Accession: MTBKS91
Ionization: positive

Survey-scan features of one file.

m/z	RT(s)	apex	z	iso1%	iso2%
725.346	427	9.1e5	2	65	-
268.202	429	6.3e6	1	14	-
812.443	429	5.8e6	1	45	-
643.312	429	3.4e6	2	63	-
1268.592	429	2.4e6	1	81	-
533.259	429	1.8e6	1	25	-
650.390	429	1.3e6	1	41	-
371.206	429	5.9e5	-	-	-
653.325	431	6.5e6	2	65	-
832.469	431	6.2e6	1	43	11
670.416	431	1.6e6	1	40	-
727.208	431	1.3e6	-	-	-
659.325	431	1.1e6	2	60	-
563.786	431	1.1e6	2	52	-
1300.618	431	6.4e5	-	-	-
102.091	432	5.1e6	-	-	-
611.161	432	3.0e6	1	28	-
400.244	432	2.6e6	1	22	-
1279.613	432	1.9e6	2	136	-
1288.619	432	1.2e6	1	69	-
1277.280	432	7.9e5	-	-	-
1276.946	432	7.5e5	1	39	-
1270.102	432	7.2e5	-	-	-
1285.613	432	4.7e5	2	122	-
1270.606	434	7.4e7	1	80	22
814.458	434	4.3e7	1	44	11
1271.107	434	4.2e7	2	142	-
457.155	434	1.2e7	1	17	3
554.780	434	3.6e6	2	57	-
635.807	434	3.4e6	2	62	-
488.759	434	1.3e6	2	54	-
569.786	434	1.2e6	2	58	-
1274.619	434	7.4e5	1	49	49
141.402	434	7.2e5	-	-	-
407.733	434	7.0e5	2	40	-
145.049	434	6.6e5	-	-	-
853.083	434	5.9e5	3	176	-
295.102	435	1.7e7	1	11	2
652.405	435	8.4e6	1	32	7
325.113	435	6.3e6	1	14	2
102.091	435	4.4e6	-	-	-
847.407	435	3.9e6	3	134	-
1270.859	435	1.9e6	2	139	-
163.060	435	1.8e6	1	6	-
298.285	435	1.2e6	1	16	-
473.754	435	1.2e6	2	47	-
619.208	435	1.0e6	1	33	6
1108.555	435	9.9e5	1	58	21
487.166	435	9.4e5	1	24	-
141.346	435	6.8e5	-	-	-
259.081	435	6.2e5	1	11	-
644.320	436	1.3e7	2	64	-
204.105	436	2.1e6	1	11	-
141.179	436	2.1e6	-	-	-
646.798	436	7.2e5	2	77	-
612.411	438	1.4e6	1	38	-
1068.560	438	1.1e6	1	59	16
1169.584	438	7.8e5	2	120	-
450.358	438	5.9e5	1	24	-
436.856	438	5.4e5	3	67	-
594.400	439	6.8e6	1	36	6
534.291	439	6.3e6	2	52	-
543.296	439	1.6e6	2	58	-
432.347	439	1.5e6	1	30	-
1050.549	441	1.7e6	1	54	16
436.218	441	8.5e5	-	-	-
354.176	443	5.2e6	1	16	-
319.139	443	1.0e6	1	15	-
812.391	443	7.3e5	2	74	-
231.050	443	5.7e5	-	-	-
542.288	444	2.6e6	2	56	-
610.395	444	2.4e6	1	34	-
448.342	444	5.0e5	1	22	-
102.091	446	4.1e6	-	-	-
470.259	446	7.4e5	1	20	-
291.097	448	4.2e6	1	15	-
102.091	453	5.0e6	-	-	-
595.166	453	1.0e6	1	30	-
841.350	455	1.3e7	1	45	11
679.297	455	8.0e5	1	39	-
652.405	456	7.1e6	1	38	7
563.293	456	4.0e6	2	57	-
1108.554	456	3.6e6	1	57	19
490.352	456	1.2e6	1	30	-
517.134	456	1.0e6	1	26	-
578.405	456	9.2e5	1	39	-
526.293	456	8.3e5	2	52	-
487.123	456	8.2e5	1	26	-
505.134	456	6.2e5	1	19	-
499.123	456	5.2e5	1	32	-
555.296	460	3.9e6	2	56	-
636.410	460	3.1e6	1	36	7
474.358	460	7.9e5	1	30	-
227.164	460	7.0e5	1	12	-
476.212	461	2.0e6	1	24	-
665.282	461	7.8e5	1	37	-
325.092	461	5.4e5	1	16	-
388.160	461	4.8e5	-	-	-
666.385	463	1.1e6	1	34	-
695.292	463	6.0e5	1	35	-
1122.534	463	4.9e5	1	48	18
507.150	463	4.8e5	1	23	-
1046.554	467	8.5e5	1	53	-
532.293	467	6.7e5	2	44	-
590.405	467	6.5e5	1	38	-
499.123	469	1.3e6	1	25	-
102.091	473	6.7e6	-	-	-
534.291	473	1.2e6	2	58	-
594.400	473	7.5e5	1	34	-
563.294	473	7.0e5	2	62	-
951.480	475	1.6e6	1	46	14
102.091	477	5.6e6	-	-	-
499.181	477	5.8e5	-	-	-
517.134	479	3.5e6	1	27	4
576.389	483	7.0e5	1	32	-
1032.538	483	6.9e5	1	53	-
525.285	483	6.9e5	2	65	-
636.410	485	1.8e6	1	37	-
1092.559	485	1.5e6	1	60	19
555.296	485	1.5e6	2	61	-
207.159	488	6.8e5	1	11	-
1034.553	490	1.2e7	1	55	18
578.405	490	1.1e7	1	36	6
526.293	490	1.1e7	2	54	-
295.102	490	4.3e6	1	12	2
457.155	490	3.4e6	1	19	2
416.352	490	1.8e6	1	27	4
325.113	490	1.7e6	1	11	-
528.771	490	8.1e5	2	53	-
436.754	490	6.1e5	2	55	-
517.780	490	6.0e5	2	56	-
102.091	493	5.0e6	-	-	-
457.207	493	4.1e6	1	23	3
474.233	493	7.1e5	1	22	-
677.282	498	5.0e5	1	39	22
659.271	498	4.9e5	1	43	-
679.297	500	2.1e7	1	37	8
130.050	500	5.2e5	-	-	-
102.091	501	5.1e6	-	-	-
693.277	503	8.3e5	1	37	-
533.301	506	1.0e6	2	45	-
295.102	506	1.0e6	1	14	-
592.421	506	9.1e5	1	35	-
1048.569	506	8.5e5	1	52	-
650.390	506	7.4e5	1	34	-
1106.539	506	5.3e5	1	57	17
466.264	508	2.1e6	1	21	-
331.205	512	9.0e5	1	17	-
659.271	512	7.2e5	1	37	-
677.282	512	5.7e5	1	30	-
834.377	514	6.6e5	1	12	-
834.577	514	6.5e5	1	5	-
834.176	514	5.7e5	1	28	-
834.777	514	5.1e5	-	-	-
102.091	516	5.7e6	-	-	-
1133.751	520	1.3e6	2	75	-
1133.500	520	1.0e6	2	121	-
121.443	524	7.7e5	-	-	-
121.526	525	2.2e6	-	-	-
1093.237	527	5.1e7	2	70	-
1092.986	527	3.9e7	2	125	-
1092.735	527	1.8e7	-	-	-
121.471	527	3.2e6	-	-	-
121.499	527	3.0e6	-	-	-
121.443	527	2.4e6	-	-	-
121.554	527	1.3e6	-	-	-
121.415	527	1.1e6	-	-	-
1456.647	527	1.0e6	3	200	-
1135.513	527	8.6e5	2	116	-
121.582	527	6.7e5	-	-	-
1135.764	528	9.9e5	1	28	-
1136.264	528	6.3e5	-	-	-
1107.492	530	3.7e6	2	69	-
1107.242	530	2.9e6	2	117	-
121.526	530	1.7e6	-	-	-
1106.991	530	1.0e6	-	-	-
102.091	536	5.0e6	-	-	-
1164.035	536	2.6e6	2	70	-
1163.785	536	1.5e6	2	141	-
1163.534	536	7.0e5	-	-	-
679.166	537	1.4e6	1	34	8
696.192	537	1.1e6	1	36	7
428.191	537	5.7e5	1	24	-
517.134	537	5.4e5	1	26	-
102.091	539	5.3e6	-	-	-
807.345	541	3.7e6	1	48	11
645.292	541	6.3e5	1	41	-
102.091	545	5.3e6	-	-	-
523.254	547	5.4e5	1	25	-
102.091	553	5.8e6	1	7	-
130.050	553	5.7e5	-	-	-
102.091	559	5.4e6	-	-	-
523.254	559	8.6e5	1	26	-
541.264	559	7.8e5	1	28	-
558.291	559	6.6e5	1	28	-
102.091	570	5.7e6	-	-	-
130.050	576	6.4e5	-	-	-
102.091	580	5.9e6	-	-	-
609.280	580	7.8e5	-	-	-
102.091	590	5.6e6	-	-	-
244.190	599	3.3e6	1	15	-
226.180	599	1.0e6	1	14	-
102.091	614	6.0e6	1	0	-
130.050	622	6.8e5	-	-	-
102.091	624	5.3e6	-	-	-
102.091	630	5.0e6	-	-	-
316.284	634	3.4e6	1	19	2
323.305	634	6.3e5	1	24	-
102.091	637	5.2e6	-	-	-
102.091	641	5.3e6	-	-	-
102.091	645	4.9e6	-	-	-
181.122	645	4.9e5	1	10	-
130.050	647	6.4e5	-	-	-
102.091	649	5.0e6	-	-	-
318.300	653	2.7e6	1	18	-
102.091	654	5.4e6	-	-	-
130.050	654	6.8e5	-	-	-
249.206	656	3.4e6	1	13	1
266.232	656	9.2e5	1	16	-
228.196	660	3.9e6	1	13	1
102.091	667	5.0e6	-	-	-
130.050	677	6.5e5	-	-	-
253.086	684	1.2e7	1	17	1
102.091	684	5.3e6	1	0	-
219.187	685	1.7e6	1	12	-
639.259	685	5.1e5	1	44	7
404.206	687	4.7e6	1	23	2
387.180	687	4.6e6	1	25	2
790.380	687	1.3e6	1	48	13
432.238	687	8.5e5	1	25	3
102.091	703	5.1e6	1	0	-
102.091	707	4.9e6	1	0	-
130.050	707	6.5e5	-	-	-
102.091	714	5.0e6	-	-	-
130.050	716	6.7e5	-	-	-
102.091	722	4.8e6	-	-	-
102.091	726	5.2e6	-	-	-
380.032	730	5.9e5	-	-	-
102.091	732	5.4e6	-	-	-
102.091	736	4.8e6	-	-	-
432.238	740	1.9e6	1	28	2
415.211	740	1.7e6	1	27	3
460.269	740	6.6e5	1	27	-
288.253	743	1.7e6	1	17	1
102.091	751	4.6e6	-	-	-
478.293	751	5.2e5	1	24	-
102.091	755	4.8e6	1	6	-
102.091	764	4.5e6	-	-	-
520.339	764	7.4e5	-	-	-
376.038	766	1.9e6	-	-	-
102.091	768	4.9e6	-	-	-
130.050	784	7.3e5	-	-	-
102.091	786	5.0e6	-	-	-
102.091	798	4.1e6	-	-	-
102.091	799	4.1e6	-	-	-
810.415	801	4.8e5	-	-	-
102.091	803	4.1e6	-	-	-
496.339	807	5.2e5	1	28	3
102.091	815	4.0e6	-	-	-
130.050	817	6.4e5	-	-	-
316.284	834	1.2e6	1	20	2
226.216	834	6.3e5	1	15	-
378.035	844	1.8e6	-	-	-
130.050	848	6.7e5	-	-	-
102.091	856	3.4e6	-	-	-
130.050	864	6.4e5	-	-	-
102.091	870	3.7e6	-	-	-
102.091	883	3.3e6	-	-	-
102.091	891	3.0e6	-	-	-
688.520	891	7.3e5	1	34	7
130.050	893	6.0e5	-	-	-
102.091	895	3.0e6	-	-	-
644.494	895	9.6e5	1	35	6
600.468	897	1.1e6	1	32	5
228.232	901	1.8e6	1	17	1
556.442	901	1.4e6	1	30	5
512.415	905	1.4e6	1	26	4
468.389	909	1.4e6	1	27	3
424.363	911	1.2e6	1	23	2
380.337	916	7.1e5	1	22	2
130.050	916	6.3e5	-	-	-
102.091	922	2.0e6	-	-	-
254.247	924	3.6e6	1	19	1
102.091	926	3.2e6	-	-	-
746.562	928	6.4e5	1	40	9
344.316	928	6.0e5	1	24	-
702.536	935	1.2e6	1	33	7
130.050	935	6.5e5	-	-	-
658.510	937	1.7e6	1	37	8
102.091	941	2.3e6	-	-	-
614.483	941	2.1e6	1	35	6
570.457	946	2.4e6	1	32	5
102.091	946	1.9e6	-	-	-
526.431	950	2.8e6	1	31	4
280.263	950	1.2e6	1	20	1
482.405	951	2.6e6	1	28	3
438.378	957	2.2e6	1	25	3
394.352	960	1.8e6	1	21	2
377.326	960	7.0e5	1	25	2
350.326	964	9.0e5	1	21	2
102.091	966	1.6e6	-	-	-
716.552	972	6.3e5	1	42	9
352.321	978	9.1e5	1	26	3
672.525	984	7.9e5	1	38	8
584.473	986	1.5e6	1	34	5
102.091	986	1.3e6	-	-	-
628.499	986	1.2e6	1	34	7
540.447	987	1.9e6	1	31	4
256.263	991	1.1e6	1	18	2
496.420	997	2.0e6	1	29	-
452.394	997	1.8e6	1	25	3
408.368	999	1.4e6	1	24	2
391.341	999	4.9e5	1	23	2
364.342	1001	7.0e5	1	22	2
282.279	1006	7.7e6	1	20	2
102.091	1006	9.0e5	-	-	-
102.091	1017	9.2e5	-	-	-
102.091	1027	8.4e5	-	-	-
610.184	1109	1.3e6	1	57	31
338.341	1155	1.1e6	1	23	2
684.202	1315	7.6e5	1	64	36
184.985	1380	2.5e6	1	5	38
102.091	1380	7.8e5	-	-	-
139.988	1380	7.7e5	1	4	37
111.522	1380	5.0e5	-	-	-
100.510	1380	4.8e5	-	-	-
145.049	1383	5.8e5	-	-	-
182.985	1385	9.0e5	-	-	-
201.008	1386	4.7e5	-	-	-
102.091	1388	2.1e6	-	-	-
182.985	1391	1.2e6	1	7	-
110.020	1391	7.8e5	-	-	-
141.958	1393	9.2e5	1	3	-
102.091	1395	3.0e6	-	-	-
102.091	1402	4.1e6	-	-	-
102.055	1402	6.0e5	-	-	-
201.008	1403	1.3e6	-	-	-
158.003	1403	8.8e5	-	-	-
102.091	1407	3.9e6	-	-	-
158.003	1411	9.4e5	-	-	-
102.091	1415	4.0e6	-	-	-
102.055	1415	6.3e5	-	-	-
102.091	1420	4.9e6	-	-	-
102.055	1420	6.4e5	-	-	-
102.091	1428	4.8e6	-	-	-
102.091	1436	5.0e6	-	-	-
102.091	1444	4.9e6	-	-	-
102.091	1446	5.7e6	-	-	-
158.003	1450	7.3e5	-	-	-
102.091	1456	5.8e6	-	-	-
102.091	1466	5.5e6	-	-	-
121.122	1467	1.2e6	-	-	-
103.112	1473	7.5e5	-	-	-
102.091	1475	5.1e6	-	-	-
102.091	1477	4.8e6	-	-	-
121.122	1483	2.1e6	-	-	-
103.112	1483	9.6e5	-	-	-
121.122	1495	2.5e6	-	-	-
103.112	1495	1.3e6	-	-	-
